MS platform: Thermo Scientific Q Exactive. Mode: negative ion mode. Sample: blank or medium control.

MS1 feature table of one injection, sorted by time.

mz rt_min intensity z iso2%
197.093 15.99 4.1e4 - -
403.270 15.99 3.3e4 - -
148.063 15.99 2.6e4 - -
225.113 15.99 2.0e4 - -
213.113 15.99 1.9e4 - -
154.940 16.03 5.3e4 - -
78.937 16.03 2.3e4 - -
83.001 16.03 2.2e4 - -
299.259 16.04 3.4e4 - -
255.197 16.04 2.7e4 - -
201.150 16.04 2.0e4 - -
119.076 16.05 1.0e5 - -
141.070 16.05 9.9e4 - -
118.993 16.05 9.1e4 - -
140.963 16.05 8.7e4 - -
96.939 16.05 8.3e4 - -
77.015 16.05 2.0e4 - -
98.974 16.06 6.6e4 - -
172.098 16.06 2.3e4 - -
118.994 16.07 1.6e5 - -
105.017 16.07 1.1e5 - -
104.021 16.07 6.0e4 - -
92.034 16.07 4.7e4 - -
119.993 16.07 2.9e4 - -
473.218 16.07 2.8e4 - -
122.039 16.07 2.2e4 - -
120.077 16.07 2.0e4 - -
200.943 16.11 5.2e4 - -
78.982 16.11 1.9e4 - -
140.963 16.13 1.2e5 - -
96.960 16.15 1.8e5 - -
155.064 16.20 6.5e4 - -
95.010 16.20 4.1e4 - -
173.957 16.20 1.9e4 - -
140.964 16.21 9.7e4 - -
96.939 16.21 8.5e4 - -
94.951 16.21 3.2e4 - -
119.077 16.23 1.0e5 - -
156.998 16.24 1.8e5 - -
121.039 16.24 7.4e4 - -
